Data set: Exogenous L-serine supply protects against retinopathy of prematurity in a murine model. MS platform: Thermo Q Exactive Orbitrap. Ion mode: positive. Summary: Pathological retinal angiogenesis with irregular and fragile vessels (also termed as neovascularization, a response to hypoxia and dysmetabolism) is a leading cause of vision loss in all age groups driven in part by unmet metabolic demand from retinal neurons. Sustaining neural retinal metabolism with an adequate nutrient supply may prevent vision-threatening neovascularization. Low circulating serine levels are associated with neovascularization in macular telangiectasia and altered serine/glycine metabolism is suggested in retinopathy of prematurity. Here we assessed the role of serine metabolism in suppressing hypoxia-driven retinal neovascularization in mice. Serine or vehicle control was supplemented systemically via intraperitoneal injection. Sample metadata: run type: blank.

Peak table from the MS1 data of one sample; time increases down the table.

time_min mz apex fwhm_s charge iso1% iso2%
0.16 171.149 4.2e5 14 - - -
0.16 355.287 1.7e5 25 - - -
0.16 87.044 1.6e5 6 - - -
0.16 108.081 8.8e4 9 - - -
0.19 233.914 6.1e5 18 1 5 96
0.19 237.910 1.0e5 13 1 6 -
0.53 349.074 8.3e4 157 1 10 -
0.53 104.107 6.4e4 160 - - -
0.66 122.071 3.1e5 5 - - -
0.66 110.071 3.1e5 5 - - -
0.66 137.082 2.3e5 5 - - -
0.66 112.087 2.3e5 5 - - -
0.66 140.082 1.7e5 5 - - -
0.66 136.087 1.3e5 5 - - -
0.66 151.098 1.1e5 5 - - -
0.66 149.082 7.8e4 5 - - -
0.66 154.097 7.7e4 5 - - -
0.66 109.076 6.9e4 5 - - -
0.66 163.097 6.5e4 5 - - -
0.66 179.092 6.5e4 5 - - -
0.66 108.056 6.2e4 5 - - -
0.66 123.066 5.8e4 5 - - -
0.77 75.056 1.3e5 5 - - -
0.77 87.056 1.1e5 5 - - -
0.77 102.066 1.1e5 5 - - -
0.77 117.066 8.2e4 5 - - -
0.77 89.071 5.9e4 5 - - -
0.90 103.955 1.3e5 52 - - -
1.08 103.955 1.3e5 17 - - -
1.14 87.056 8.7e4 5 - - -
1.14 102.066 7.3e4 5 - - -
1.14 117.066 6.0e4 5 - - -
1.27 98.072 1.5e6 5 1 4 -
1.27 110.071 8.1e5 5 - - -
1.27 112.087 7.4e5 5 - - -
1.27 122.071 6.8e5 5 1 4 -
1.27 124.087 6.6e5 289 1 4 3
1.27 97.076 6.0e5 5 - - -
1.27 137.082 5.8e5 5 - - -
1.27 140.082 4.3e5 5 - - -
1.27 136.087 3.4e5 5 - - -
1.27 151.097 3.1e5 5 - - -
1.27 125.071 2.7e5 290 - - -
1.27 99.056 2.7e5 5 - - -
1.27 126.066 2.5e5 5 - - -
1.27 95.061 2.2e5 5 - - -
1.27 113.071 2.2e5 5 - - -
1.27 154.097 2.1e5 5 - - -
1.27 85.076 2.0e5 5 - - -
1.27 152.081 1.8e5 5 - - -
1.27 138.066 1.8e5 5 - - -
1.27 125.082 1.8e5 5 - - -
1.27 84.056 1.8e5 8 - - -
1.27 128.082 1.8e5 5 - - -
1.27 109.076 1.6e5 5 - - -
1.27 167.092 1.4e5 5 - - -
1.27 100.051 1.4e5 5 - - -
1.27 149.082 1.4e5 5 - - -
1.27 111.055 1.4e5 5 - - -
1.27 163.097 1.4e5 5 - - -
1.27 156.076 1.3e5 5 - - -
1.27 155.092 1.3e5 5 - - -
1.27 127.086 1.2e5 5 - - -
1.27 123.067 1.2e5 5 - - -
1.27 111.092 1.2e5 5 - - -
1.27 117.066 1.2e5 5 - - -
1.27 179.092 1.2e5 5 - - -
1.27 153.077 1.2e5 5 - - -
1.27 139.098 1.1e5 5 - - -
1.27 108.056 1.1e5 5 - - -
1.27 99.067 1.1e5 5 - - -
1.27 170.092 1.1e5 5 - - -
1.27 85.040 1.1e5 5 - - -
1.27 166.097 1.0e5 7 - - -
1.27 141.077 1.0e5 5 - - -
1.27 81.045 9.3e4 196 - - -
1.27 193.108 9.1e4 5 - - -
1.27 181.108 9.1e4 7 - - -
1.27 134.071 9.0e4 5 - - -
1.27 124.050 9.0e4 7 - - -
1.27 165.077 8.9e4 5 - - -
1.27 165.113 8.7e4 5 - - -
1.27 115.087 8.7e4 5 - - -
1.27 142.097 8.1e4 5 - - -
1.27 138.102 8.0e4 5 - - -
1.27 96.056 7.9e4 5 - - -
1.27 148.087 7.7e4 5 - - -
1.27 126.102 7.6e4 5 - - -
1.27 164.093 7.6e4 5 - - -
1.27 150.102 7.5e4 5 - - -
1.27 169.108 7.2e4 8 - - -
1.27 131.081 6.7e4 5 - - -
1.27 168.113 6.4e4 5 - - -
1.27 194.103 6.4e4 9 - - -
1.27 142.061 6.1e4 5 - - -
1.34 103.955 1.3e5 8 - - -
1.47 103.955 1.3e5 14 - - -
1.56 257.266 5.8e4 187 - - -
1.59 74.061 1.9e5 406 - - -
1.59 75.056 1.2e5 5 - - -
1.59 87.056 1.0e5 5 - - -
1.59 102.066 7.4e4 5 - - -
1.59 117.066 5.8e4 5 - - -
1.66 105.954 5.8e4 9 - - -
1.81 87.056 6.5e4 5 - - -
2.03 103.955 1.4e5 28 - - -
2.16 98.072 7.7e5 5 1 3 -
2.16 101.071 4.0e5 5 1 3 -
2.16 73.077 2.9e5 5 - - -
2.16 112.087 2.5e5 5 - - -
2.16 75.056 1.8e5 5 - - -
2.16 102.066 1.8e5 5 - - -
2.16 140.082 1.7e5 5 - - -
2.16 87.056 1.6e5 5 - - -
2.16 88.051 1.3e5 152 - - -
2.16 137.082 1.2e5 5 - - -
2.16 128.082 1.1e5 5 - - -
2.16 117.066 1.1e5 5 - - -
2.16 89.071 9.8e4 5 - - -
2.16 126.066 9.4e4 5 - - -
2.16 103.087 6.6e4 5 - - -
2.16 154.097 6.5e4 5 - - -
2.16 155.092 6.2e4 7 - - -
2.16 116.082 6.1e4 5 - - -
2.16 115.087 6.0e4 5 - - -
2.16 141.077 5.8e4 5 - - -
2.20 121.966 8.7e4 147 - - -
2.47 284.294 1.6e5 187 - - -
2.47 145.985 1.5e5 165 - - -
2.49 103.955 1.4e5 26 - - -
2.76 471.104 7.2e4 11 - - -
2.84 387.010 4.5e5 10 1 7 46
2.84 427.042 3.8e5 11 - - -
2.84 429.039 1.8e5 11 1 30 14
2.84 365.120 1.5e5 11 1 18 19
2.84 308.043 1.5e5 14 - - -
2.84 428.050 1.1e5 11 1 13 49
2.84 338.341 7.7e4 108 - - -
2.87 382.979 2.2e6 10 - - -
2.87 384.977 1.2e6 10 - - -
2.87 172.115 9.4e5 11 1 7 3
2.87 383.987 6.0e5 9 1 12 46
2.87 452.321 2.9e5 11 1 26 -
2.87 307.189 1.8e5 9 1 22 -
2.87 386.973 1.6e5 10 - - -
2.87 222.098 1.3e5 10 - - -
2.87 294.206 1.2e5 9 1 19 -
2.87 297.082 9.8e4 10 - - -
2.87 299.257 6.6e4 9 - - -
2.89 393.285 8.6e6 10 1 21 2
2.89 376.258 6.7e6 10 1 20 2
2.89 321.057 1.8e6 9 1 11 18
2.89 343.956 5.9e5 10 - - -
2.89 98.985 2.8e5 10 - - -
2.89 329.004 2.8e5 10 1 9 30
2.89 204.087 1.9e5 11 1 12 -
2.89 421.316 1.7e5 9 1 25 -
2.89 221.117 1.5e5 12 - - -
2.89 128.080 1.3e5 10 - - -
2.89 325.089 1.3e5 10 - - -
2.89 327.010 1.3e5 9 - - -
2.89 128.027 1.2e5 6 - - -
2.89 116.053 1.1e5 11 - - -
2.89 300.012 9.1e4 10 - - -
2.89 279.158 9.0e4 12 1 15 -
2.89 352.305 7.8e4 10 - - -
2.89 149.059 7.6e4 9 - - -
2.92 128.053 2.0e7 8 1 7 5
2.92 342.948 5.5e6 11 1 5 55
2.92 149.023 5.4e6 9 1 7 -
2.92 160.025 3.9e6 8 1 5 7
2.92 263.980 2.2e6 10 1 7 41
2.92 223.949 1.8e6 11 1 5 36
2.92 177.054 1.6e6 8 1 8 -
2.92 178.035 9.9e5 8 1 7 8
2.92 223.096 4.9e5 8 1 12 -
2.92 235.968 4.4e5 9 1 6 15
2.92 346.942 3.3e5 11 - - -
2.92 223.063 2.9e5 10 - - -
2.92 345.953 2.1e5 10 - - -
2.92 327.007 1.9e5 10 - - -
2.92 190.049 1.7e5 9 1 9 -
2.92 303.924 1.6e5 11 - - -
2.92 121.028 1.3e5 9 - - -
2.92 129.052 1.2e5 8 - - -
2.92 80.050 1.0e5 11 - - -
2.92 271.226 9.0e4 9 - - -
2.92 259.981 8.8e4 11 - - -
2.92 308.279 8.2e4 11 - - -
2.92 182.922 8.1e4 13 - - -
2.92 222.953 7.9e4 10 - - -
2.92 79.042 7.8e4 11 - - -
2.92 305.923 7.6e4 9 - - -
2.92 191.996 7.5e4 8 - - -
2.92 291.252 7.1e4 9 - - -
2.92 267.974 6.8e4 12 - - -
2.92 335.278 6.8e4 9 - - -
2.92 392.253 6.7e4 9 - - -
2.92 338.961 6.4e4 10 - - -
2.92 282.025 5.9e4 9 - - -
